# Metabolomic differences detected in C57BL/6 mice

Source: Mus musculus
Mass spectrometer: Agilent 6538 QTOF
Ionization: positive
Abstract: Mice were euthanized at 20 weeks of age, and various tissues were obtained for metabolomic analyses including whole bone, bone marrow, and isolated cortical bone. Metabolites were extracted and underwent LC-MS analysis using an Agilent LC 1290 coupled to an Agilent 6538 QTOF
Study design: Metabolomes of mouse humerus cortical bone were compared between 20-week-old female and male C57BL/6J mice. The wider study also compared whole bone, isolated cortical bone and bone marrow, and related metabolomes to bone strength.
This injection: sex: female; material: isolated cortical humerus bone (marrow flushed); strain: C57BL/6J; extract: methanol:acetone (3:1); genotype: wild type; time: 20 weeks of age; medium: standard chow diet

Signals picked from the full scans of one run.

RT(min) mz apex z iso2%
21.32 215.119 1.8e3 - -
21.32 323.221 1.4e3 - -
21.32 250.174 1.3e3 - -
21.32 172.093 1.2e3 - -
21.32 286.276 1.2e3 - -
21.32 307.254 1.1e3 - -
21.34 413.261 3.8e3 - -
21.34 239.234 1.9e3 - -
21.34 267.266 1.3e3 - -
21.34 267.113 1.2e3 - -
21.36 243.936 1.3e3 - -
21.39 142.974 2.7e3 - -
21.39 441.287 1.0e3 - -
21.48 297.164 1.6e3 - -
21.48 205.905 1.3e3 - -
21.48 259.108 1.2e3 - -
21.50 126.062 2.1e3 - -
21.50 243.888 1.5e3 - -
21.55 441.294 1.0e3 - -
21.57 115.960 1.2e3 - -
21.59 381.291 2.2e3 - -
21.59 120.968 1.2e3 - -
21.59 288.918 1.2e3 - -
21.61 126.961 1.9e3 - -
21.61 111.940 1.5e3 - -
21.61 139.104 1.2e3 - -
21.64 137.958 1.2e3 - -
21.66 137.106 3.8e3 - -
21.66 262.918 1.4e3 - -
21.68 215.083 1.9e3 - -
21.68 414.266 1.3e3 - -
21.70 285.271 2.1e3 - -
21.70 116.102 1.4e3 - -
21.73 172.089 1.6e3 - -
21.75 291.187 1.4e3 - -
21.75 132.099 1.2e3 - -
21.80 217.097 5.4e3 - -
21.80 104.104 1.0e3 - -
21.82 111.943 1.4e3 - -
21.84 166.128 2.2e3 - -
